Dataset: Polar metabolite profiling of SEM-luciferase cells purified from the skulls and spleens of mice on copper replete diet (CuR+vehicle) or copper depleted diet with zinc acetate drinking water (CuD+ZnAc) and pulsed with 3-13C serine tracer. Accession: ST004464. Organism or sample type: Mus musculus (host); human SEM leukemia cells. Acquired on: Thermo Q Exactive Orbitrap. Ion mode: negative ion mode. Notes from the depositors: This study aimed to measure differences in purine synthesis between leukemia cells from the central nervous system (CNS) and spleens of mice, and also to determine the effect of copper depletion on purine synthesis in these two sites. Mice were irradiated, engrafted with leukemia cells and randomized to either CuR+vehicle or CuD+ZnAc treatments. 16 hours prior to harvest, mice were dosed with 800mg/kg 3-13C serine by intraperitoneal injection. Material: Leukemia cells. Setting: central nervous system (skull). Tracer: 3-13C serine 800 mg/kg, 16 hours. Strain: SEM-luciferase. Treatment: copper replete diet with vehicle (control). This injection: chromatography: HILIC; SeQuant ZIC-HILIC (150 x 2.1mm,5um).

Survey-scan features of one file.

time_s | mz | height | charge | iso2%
795 | 96.970 | 3.9e6 | - | -
795 | 145.015 | 2.6e6 | - | -
795 | 80.965 | 1.8e6 | - | -
795 | 155.000 | 1.5e6 | - | -
795 | 112.988 | 9.7e5 | - | -
795 | 153.991 | 2.6e5 | - | -
795 | 288.951 | 1.7e5 | - | -
796 | 115.004 | 2.2e6 | - | -
796 | 365.038 | 2.0e5 | - | -
796 | 292.979 | 1.7e5 | - | -
796 | 373.024 | 1.6e5 | - | -
796 | 307.032 | 1.4e5 | - | -
797 | 231.948 | 4.4e5 | - | -
797 | 175.033 | 2.8e5 | - | -
798 | 161.010 | 7.3e5 | - | -
799 | 154.004 | 1.9e5 | - | -
799 | 151.982 | 1.7e5 | - | -
801 | 112.988 | 8.6e5 | - | -
801 | 125.900 | 3.3e5 | - | -
801 | 233.945 | 1.7e5 | - | -
801 | 299.881 | 1.4e5 | - | -
802 | 254.016 | 3.5e5 | - | -
802 | 226.997 | 2.8e5 | - | -
802 | 210.973 | 2.5e5 | - | -
804 | 135.030 | 4.0e6 | - | -
804 | 125.901 | 3.0e5 | - | -
804 | 394.988 | 1.8e5 | - | -
805 | 129.020 | 4.2e6 | - | -
805 | 123.999 | 3.4e6 | - | -
805 | 134.048 | 2.2e6 | - | -
805 | 155.000 | 1.4e6 | - | -
805 | 419.048 | 5.6e5 | - | -
805 | 319.032 | 3.8e5 | - | -
805 | 373.043 | 3.0e5 | - | -
805 | 313.879 | 1.6e5 | - | -
806 | 323.147 | 1.6e5 | - | -
808 | 435.080 | 4.3e5 | - | -
808 | 197.980 | 2.8e5 | - | -
808 | 171.030 | 1.6e5 | - | -
809 | 125.900 | 2.2e5 | - | -
810 | 433.064 | 2.0e5 | - | -
810 | 178.999 | 1.7e5 | - | -
810 | 191.011 | 1.6e5 | - | -
811 | 337.043 | 2.2e6 | 1 | -
811 | 290.025 | 4.9e5 | - | -
811 | 257.031 | 4.2e5 | - | -
812 | 101.025 | 4.1e6 | - | -
812 | 358.020 | 3.1e5 | - | -
812 | 320.217 | 2.0e5 | - | -
812 | 154.051 | 1.8e5 | - | -
812 | 504.082 | 1.5e5 | - | -
812 | 761.090 | 1.4e5 | - | -
813 | 342.046 | 3.8e6 | 1 | 3
813 | 418.031 | 1.9e6 | 1 | -
813 | 284.042 | 1.3e6 | 1 | -
813 | 196.062 | 9.3e5 | - | -
813 | 424.038 | 8.9e5 | 1 | -
813 | 137.533 | 5.9e5 | - | -
813 | 502.015 | 3.2e5 | - | -
813 | 213.065 | 2.9e5 | - | -
813 | 716.039 | 2.9e5 | - | -
813 | 423.041 | 2.7e5 | - | -
813 | 328.049 | 2.5e5 | - | -
813 | 533.080 | 2.3e5 | - | -
813 | 646.257 | 2.2e5 | - | -
813 | 362.032 | 2.0e5 | - | -
813 | 419.989 | 1.7e5 | - | -
815 | 110.025 | 4.0e6 | 1 | -
815 | 663.118 | 2.2e6 | 1 | 9
815 | 641.136 | 2.1e6 | 1 | 8
815 | 172.062 | 2.1e6 | 1 | -
815 | 245.031 | 3.3e5 | - | -
815 | 80.017 | 2.8e5 | - | -
815 | 258.063 | 2.5e5 | - | -
815 | 147.050 | 1.7e5 | - | -
816 | 685.102 | 3.9e5 | 1 | -
816 | 715.946 | 2.2e5 | - | -
816 | 380.031 | 1.9e5 | - | -
817 | 145.099 | 2.7e6 | - | -
817 | 128.528 | 1.2e6 | - | -
817 | 160.030 | 1.1e6 | - | -
817 | 320.089 | 3.6e5 | - | -
817 | 150.523 | 2.3e5 | - | -
817 | 329.994 | 1.7e5 | - | -
817 | 214.073 | 1.4e5 | - | -
818 | 289.021 | 3.6e6 | - | -
818 | 146.046 | 2.8e6 | - | -
818 | 275.042 | 1.2e6 | 1 | -
818 | 320.048 | 6.9e5 | - | -
818 | 440.011 | 3.9e5 | - | -
818 | 321.048 | 2.5e5 | - | -
818 | 198.041 | 2.3e5 | - | -
818 | 197.066 | 1.4e5 | - | -
819 | 129.020 | 3.9e6 | - | -
819 | 155.000 | 1.2e6 | - | -
819 | 112.988 | 8.7e5 | - | -
819 | 125.901 | 2.9e5 | - | -
819 | 107.522 | 1.6e5 | - | -
819 | 209.010 | 1.6e5 | - | -
820 | 111.009 | 4.7e6 | - | -
